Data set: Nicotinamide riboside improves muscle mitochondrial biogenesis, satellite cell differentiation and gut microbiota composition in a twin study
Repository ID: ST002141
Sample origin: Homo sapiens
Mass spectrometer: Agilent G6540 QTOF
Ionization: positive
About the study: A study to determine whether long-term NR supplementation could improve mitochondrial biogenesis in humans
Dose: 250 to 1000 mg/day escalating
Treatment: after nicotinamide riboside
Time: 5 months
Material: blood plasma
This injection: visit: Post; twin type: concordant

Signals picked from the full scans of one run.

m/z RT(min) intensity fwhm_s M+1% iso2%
272.257 11.78 5.1e2 16 - -
335.278 11.78 4.0e2 9 - -
408.330 11.79 6.1e2 23 - -
453.339 11.79 4.1e2 7 - -
182.135 11.79 3.8e2 8 - -
128.108 11.80 6.1e2 8 - -
311.183 11.80 4.9e2 4 - -
153.101 11.80 4.5e2 17 - -
244.262 11.80 4.3e2 9 - -
157.170 11.81 7.2e2 4 - -
462.321 11.81 6.2e2 13 - -
147.055 11.81 5.3e2 6 - -
312.159 11.82 6.1e2 24 - -
164.144 11.82 5.8e2 12 - -
167.154 11.82 4.3e2 9 - -
255.207 11.82 4.3e2 9 - -
542.423 11.82 4.0e2 9 - -
121.087 11.83 4.4e2 6 - -
356.315 11.83 4.3e2 16 - -
508.543 11.83 4.1e2 26 - -
168.122 11.84 9.6e2 11 - -
111.055 11.84 6.7e2 7 - -
208.171 11.84 5.8e2 13 - -
325.200 11.84 5.5e2 6 - -
280.237 11.84 5.4e2 10 - -
528.436 11.84 5.2e2 17 - -
147.090 11.84 5.1e2 9 - -
125.071 11.84 5.0e2 13 - -
199.132 11.85 9.8e2 6 - -
319.284 11.85 8.7e2 16 - -
585.476 11.85 6.4e2 29 - -
226.123 11.85 4.6e2 7 - -
137.071 11.86 7.7e2 11 - -
437.371 11.86 4.2e2 6 - -
354.339 11.86 4.2e2 10 - -
126.110 11.86 4.0e2 21 - -
227.211 11.86 4.0e2 5 - -
230.175 11.87 6.1e2 5 - -
498.399 11.87 5.8e2 9 - -
251.154 11.87 5.8e2 5 - -
311.188 11.87 5.3e2 7 - -
206.139 11.87 4.8e2 8 - -
615.487 11.89 8.9e2 35 - -
352.318 11.89 5.3e2 33 - -
453.347 11.89 5.0e2 4 - -
200.165 11.89 5.0e2 14 - -
171.102 11.89 4.2e2 7 - -
924.008 11.89 4.2e2 7 - -
349.294 11.89 4.1e2 7 - -
298.046 11.89 4.0e2 10 - -
514.418 11.90 4.1e2 11 - -
406.204 11.90 3.8e2 5 - -
235.134 11.90 3.8e2 6 - -
114.065 11.91 8.2e2 11 - -
107.070 11.91 5.7e2 8 - -
408.333 11.91 4.8e2 6 - -
218.079 11.91 4.3e2 8 - -
128.071 11.91 4.1e2 14 - -
250.179 11.91 3.9e2 4 - -
133.077 11.92 6.0e2 7 - -
131.081 11.92 4.6e2 17 - -
149.071 11.92 4.0e2 4 - -
226.179 11.93 1.3e3 6 - -
168.124 11.93 1.0e3 2 - -
313.330 11.93 6.2e2 16 - -
183.101 11.93 3.8e2 9 - -
227.171 11.94 1.6e3 23 - -
277.199 11.94 8.2e2 18 - -
176.142 11.94 5.2e2 6 - -
484.398 11.95 5.6e2 4 - -
211.143 11.95 5.4e2 16 - -
708.508 11.95 4.9e2 43 - -
385.353 11.96 1.1e3 5 - -
112.039 11.96 6.5e2 5 - -
440.381 11.97 8.5e2 25 - -
240.196 11.97 6.0e2 13 - -
396.332 11.97 5.4e2 9 - -
74.096 11.97 3.8e2 7 - -
171.149 11.98 7.0e2 14 - -
364.308 11.98 6.0e2 5 - -
200.132 11.98 5.6e2 4 - -
466.372 11.98 3.8e2 10 - -
256.227 11.98 3.8e2 4 - -
454.374 11.99 6.6e2 19 - -
256.263 11.99 6.3e2 11 - -
365.346 11.99 6.2e2 10 - -
185.164 11.99 5.5e2 12 - -
156.138 11.99 5.4e2 20 - -
167.153 11.99 4.7e2 7 - -
366.321 11.99 3.8e2 12 - -
288.253 11.99 3.7e2 10 - -
234.222 12.00 1.1e3 3 - -
195.186 12.00 9.0e2 5 - -
168.123 12.00 8.3e2 7 - -
206.192 12.00 6.5e2 5 - -
178.159 12.01 6.8e2 15 - -
153.138 12.01 5.6e2 13 - -
128.107 12.01 4.8e2 4 - -
244.263 12.01 4.5e2 6 - -
223.990 12.01 4.1e2 11 - -
367.378 12.01 4.1e2 7 - -
199.130 12.02 1.1e3 21 - -
340.255 12.02 4.6e2 6 - -
616.491 12.02 4.6e2 6 - -
140.126 12.02 3.8e2 3 - -
182.136 12.03 4.2e2 7 - -
176.144 12.04 8.4e2 4 - -
256.170 12.04 6.6e2 5 - -
340.281 12.04 3.9e2 12 - -
337.326 12.05 8.2e2 17 - -
312.155 12.05 6.3e2 4 - -
711.210 12.05 6.1e2 4 - -
280.238 12.05 5.1e2 9 - -
498.399 12.05 5.0e2 4 - -
716.549 12.05 4.9e2 16 - -
172.133 12.05 4.9e2 10 - -
144.137 12.05 3.7e2 7 - -
213.144 12.06 8.7e2 7 - -
496.340 12.06 6.8e2 26 - -
290.286 12.06 5.2e2 14 - -
180.102 12.06 4.9e2 6 - -
645.498 12.06 4.6e2 26 - -
133.080 12.06 4.4e2 5 - -
406.202 12.06 4.1e2 27 - -
341.132 12.07 4.7e2 6 - -
213.196 12.08 7.9e2 22 - -
230.176 12.08 6.9e2 6 - -
172.097 12.08 5.6e2 27 - -
234.098 12.08 5.6e2 34 - -
344.228 12.08 4.9e2 21 - -
223.216 12.08 4.7e2 10 - -
290.282 12.09 5.5e2 5 - -
305.268 12.09 5.4e2 6 - -
283.176 12.09 5.2e2 9 - -
224.133 12.09 5.0e2 9 - -
210.156 12.09 4.8e2 6 - -
520.337 12.09 4.7e2 5 - -
528.433 12.09 4.2e2 13 - -
243.210 12.10 7.6e2 5 - -
163.132 12.10 4.1e2 6 - -
89.060 12.11 7.3e2 6 - -
157.170 12.11 5.8e2 21 - -
115.087 12.11 5.2e2 6 - -
209.162 12.12 7.2e2 18 - -
197.128 12.12 4.0e2 3 - -
480.513 12.12 4.0e2 6 - -
147.056 12.12 3.8e2 9 - -
334.308 12.13 6.7e2 29 - -
181.170 12.13 5.8e2 37 - -
200.164 12.13 4.9e2 9 - -
256.227 12.13 4.8e2 3 - -
356.315 12.13 4.6e2 15 - -
498.408 12.13 4.6e2 9 - -
520.341 12.13 4.5e2 9 - -
337.144 12.13 3.9e2 7 - -
421.351 12.13 3.9e2 8 - -
616.483 12.14 4.9e2 5 - -
676.680 12.14 4.4e2 18 - -
204.137 12.14 4.1e2 5 - -
243.136 12.15 8.5e2 5 - -
169.088 12.15 6.0e2 11 - -
349.293 12.15 4.5e2 20 - -
107.070 12.15 3.9e2 9 - -
572.457 12.16 4.5e2 9 - -
392.344 12.16 4.1e2 4 - -
240.195 12.18 4.6e2 4 - -
356.079 12.18 4.5e2 13 - -
252.206 12.18 4.2e2 6 - -
252.125 12.18 4.0e2 6 - -
343.295 12.18 3.9e2 15 - -
369.348 12.18 3.9e2 16 - -
256.176 12.19 6.8e2 6 - -
251.184 12.19 6.8e2 17 - -
251.156 12.19 5.5e2 31 - -
235.136 12.19 4.4e2 6 - -
528.421 12.19 4.3e2 6 - -
290.103 12.19 4.0e2 9 - -
228.230 12.19 3.9e2 9 - -
388.254 12.19 3.8e2 12 - -
214.182 12.20 8.9e2 19 - -
256.266 12.20 6.6e2 4 - -
312.159 12.20 6.4e2 10 - -
166.124 12.20 4.1e2 7 - -
215.179 12.21 4.4e2 5 - -
410.373 12.21 4.2e2 6 - -
235.133 12.21 4.2e2 16 - -
178.123 12.21 4.0e2 7 - -
268.228 12.21 3.8e2 11 - -
185.164 12.22 7.0e2 10 - -
288.253 12.22 4.8e2 7 - -
298.046 12.22 4.0e2 12 - -
226.123 12.23 4.8e2 6 - -
170.128 12.23 4.6e2 10 - -
149.071 12.24 5.4e2 12 - -
466.372 12.24 5.2e2 9 - -
223.990 12.24 4.9e2 8 - -
225.122 12.24 4.7e2 6 - -
272.258 12.24 4.6e2 14 - -
422.346 12.25 6.1e2 18 - -
280.237 12.25 5.4e2 13 - -
